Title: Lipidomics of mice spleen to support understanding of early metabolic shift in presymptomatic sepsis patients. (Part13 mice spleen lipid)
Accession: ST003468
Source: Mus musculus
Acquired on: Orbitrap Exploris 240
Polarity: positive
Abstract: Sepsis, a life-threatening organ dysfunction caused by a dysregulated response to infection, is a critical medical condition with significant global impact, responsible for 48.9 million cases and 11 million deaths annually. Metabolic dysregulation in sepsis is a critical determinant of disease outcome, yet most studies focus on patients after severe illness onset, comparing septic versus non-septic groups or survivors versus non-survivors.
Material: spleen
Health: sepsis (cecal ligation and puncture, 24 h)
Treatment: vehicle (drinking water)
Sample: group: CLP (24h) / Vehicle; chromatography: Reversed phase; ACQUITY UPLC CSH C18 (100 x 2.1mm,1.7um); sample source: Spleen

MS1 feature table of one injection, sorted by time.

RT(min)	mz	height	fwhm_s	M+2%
15.00	1275.431	2.8e5	3	69
15.00	1274.429	2.1e5	3	-
15.05	1082.383	1.7e6	3	95
15.05	1398.266	8.5e5	15	-
15.06	1402.264	7.7e5	16	-
15.06	1041.282	5.1e5	3	71
15.06	1040.282	4.6e5	3	-
15.06	1404.263	2.5e5	15	-
15.06	953.764	1.9e5	3	-
15.06	1296.350	1.9e5	11	-
15.07	1297.347	3.3e5	10	56
15.07	652.661	3.2e5	4	-
15.07	674.643	2.3e5	3	-
15.08	1378.443	5.0e5	4	91
15.08	839.670	3.7e5	5	-
15.08	1364.435	3.7e5	4	-
15.08	805.736	2.9e5	3	-
15.08	1377.439	2.5e5	4	-
15.08	203.086	2.3e5	5	-
15.09	838.671	3.9e5	4	-
15.09	826.670	3.0e5	3	-
15.09	921.312	2.9e5	4	57
15.09	920.311	2.5e5	5	-
15.11	1340.302	4.7e5	16	61
15.11	1279.368	1.9e5	3	-
15.13	1354.344	6.2e5	4	-
15.13	1352.344	4.1e5	3	-
15.13	875.653	2.4e5	5	-
15.14	926.759	2.5e5	3	-
15.15	1248.249	7.4e5	7	-
15.16	1491.008	4.7e5	5	44
15.17	1054.297	1.9e6	3	99
15.18	1440.990	6.8e5	5	46
15.18	1111.361	3.2e5	3	69
15.18	1110.361	2.8e5	3	-
15.18	1490.317	2.0e5	34	-
15.19	1473.342	2.0e5	5	-
15.21	1038.357	5.7e5	3	100
15.21	990.774	2.4e5	4	-
15.22	1293.386	1.9e6	3	79
15.22	1292.385	1.4e6	4	-
15.22	1449.980	3.4e5	4	39
15.22	670.635	3.4e5	4	-
15.22	757.649	3.3e5	7	-
15.22	1349.449	2.2e5	3	98
15.22	936.822	2.2e5	7	-
15.23	1471.960	6.3e5	4	55
15.23	675.591	4.1e5	4	-
15.23	691.563	1.9e5	3	-
15.26	841.746	7.5e5	3	-
15.26	841.246	4.1e5	4	-
15.28	1466.492	1.9e6	3	-
15.28	1493.022	4.6e5	5	36
15.28	1438.456	3.6e5	3	-
15.28	906.850	1.9e5	9	-
15.28	1489.319	1.9e5	33	-
15.30	1452.459	5.8e5	4	100
15.30	1451.457	3.1e5	4	-
15.31	1156.402	1.2e6	3	110
15.32	712.645	4.1e5	7	-
15.32	1115.300	3.0e5	3	59
15.32	1114.300	2.5e5	3	-
15.33	717.601	2.0e5	12	-
15.34	1426.371	2.0e5	4	-
15.37	995.331	2.0e5	4	58
15.37	994.330	1.9e5	5	-
15.40	926.760	1.9e5	3	-
15.41	1443.006	3.6e5	5	35
15.41	870.696	2.1e5	4	-
15.42	1367.404	1.0e6	3	92
15.43	1129.317	1.4e6	4	67
15.43	1128.316	1.3e6	4	-
15.43	878.256	1.3e6	3	-
15.43	1366.403	7.3e5	3	-
15.43	1184.378	2.1e5	4	-
15.44	1473.975	4.4e5	5	47
15.44	798.676	2.0e5	4	-
15.45	1469.022	1.7e6	4	41
15.45	1451.996	1.9e5	4	40
15.46	1112.376	3.5e5	3	95
15.48	1495.037	4.8e5	5	-
15.48	756.702	4.4e5	5	20
15.48	623.002	4.2e5	3	-
15.50	1064.792	2.8e5	4	-
15.53	1230.421	8.1e5	4	-
15.55	968.768	1.9e5	4	32
15.58	961.818	4.6e5	3	23
15.59	481.413	3.2e5	4	-
15.61	1441.423	6.1e5	3	98
15.61	1440.422	4.2e5	3	-
15.65	1203.335	1.1e6	4	74
15.65	1202.334	8.9e5	4	-
15.65	1258.398	2.1e5	4	-
15.66	1471.037	6.9e5	5	43
15.66	949.728	2.3e5	5	-
15.66	965.701	2.2e5	5	31
15.68	944.770	4.1e5	5	31
15.69	922.766	1.4e6	4	22
15.69	901.647	1.3e6	4	27
15.69	908.749	1.2e6	3	24
15.69	1497.053	2.3e5	5	41
15.69	1187.394	2.1e5	3	65
15.69	921.743	2.0e5	3	-
15.70	863.691	3.8e5	4	28
15.72	740.676	3.7e5	7	-
15.72	778.609	2.0e5	3	-
15.72	745.628	1.9e5	7	-
15.73	1304.439	5.7e5	3	-
15.79	920.770	5.1e5	5	-
15.79	941.700	2.6e5	5	29
15.80	925.726	2.6e5	5	25
15.81	637.017	3.1e5	3	-
15.84	844.739	2.2e5	7	-
15.84	970.786	2.0e5	4	47
15.84	944.771	1.9e5	4	-
15.85	1277.354	9.5e5	3	79
15.85	875.709	3.0e5	7	25
15.85	1333.414	2.2e5	3	85
15.86	1276.354	7.3e5	3	-
15.86	891.685	2.1e5	6	-
15.88	924.801	3.3e5	5	-
15.88	926.813	2.6e5	8	23
15.89	870.754	5.9e5	7	23
15.90	896.770	1.7e6	4	-
15.90	901.725	7.3e5	4	-
15.90	952.833	5.6e5	5	-
15.90	917.700	5.1e5	5	-
15.90	938.816	3.3e5	4	-
15.90	754.692	1.9e5	10	-
15.91	726.643	1.9e5	11	-
15.92	728.659	1.6e6	10	13
15.92	721.553	1.5e6	9	18
15.92	1378.457	3.8e5	3	-
15.92	770.709	1.8e5	12	-
15.93	683.601	1.0e6	9	11
15.93	920.769	6.9e5	5	-
15.93	925.725	4.1e5	5	-
15.93	941.700	3.3e5	5	-
15.93	976.832	3.1e5	4	-
15.93	741.652	2.5e5	5	-
15.94	946.786	7.0e5	5	-
15.94	989.847	5.3e5	4	20
15.94	495.428	4.1e5	3	-
15.94	951.743	3.3e5	5	-
15.94	967.715	3.1e5	5	-
15.94	1002.849	2.2e5	5	35
15.99	919.702	2.5e5	13	20
16.00	898.772	6.5e5	13	-
16.00	824.767	5.9e5	8	21
16.00	903.727	3.9e5	13	-
16.00	954.835	2.7e5	13	-
16.01	1026.293	2.0e6	4	-
16.04	948.801	2.9e5	5	-
16.05	1351.373	6.9e5	3	95
16.05	1350.373	5.0e5	4	-
16.06	896.770	8.2e5	4	-
16.06	927.742	5.2e5	5	25
16.06	901.726	4.4e5	4	-
16.06	917.700	3.2e5	4	-
16.06	950.812	2.2e5	5	-
16.06	964.833	1.9e5	4	-
16.07	922.786	1.1e6	5	30
16.07	768.708	4.9e5	8	-
16.07	978.848	4.2e5	4	34
16.07	943.716	4.1e5	4	-
16.07	952.832	3.3e5	4	-
16.10	1453.477	3.6e5	4	81
16.10	1452.477	2.4e5	4	-
16.10	794.723	2.3e5	9	-
16.11	820.738	4.1e5	7	20
16.11	825.695	1.9e5	9	-
16.12	846.755	9.7e5	5	27
16.12	900.280	3.2e5	3	-
16.12	901.279	3.0e5	3	-
16.12	888.802	2.1e5	5	-
16.13	1063.302	1.4e6	4	-
16.13	851.710	4.9e5	5	17
16.13	902.817	3.7e5	7	21
16.13	867.684	2.9e5	5	-
16.15	877.726	1.8e6	5	20
16.16	928.832	1.7e6	4	19
16.16	893.700	1.2e6	5	24
16.16	940.833	8.2e5	4	30
16.16	914.818	7.1e5	4	25
16.17	903.741	2.0e6	4	17
16.17	954.848	2.0e6	4	26
16.17	919.715	1.2e6	5	25
16.17	926.814	5.7e5	6	-
16.17	876.800	1.9e5	9	-
16.19	714.619	3.4e5	4	-
16.19	735.547	3.3e5	5	-
16.20	896.770	2.9e5	3	-
16.21	922.786	6.3e5	4	-
16.21	948.802	3.9e5	7	-
16.21	927.742	3.3e5	4	-
16.21	978.847	3.0e5	4	-
16.21	943.716	2.9e5	4	-
16.21	838.786	2.6e5	10	-
16.21	952.831	2.0e5	4	-
16.21	953.758	2.0e5	7	-
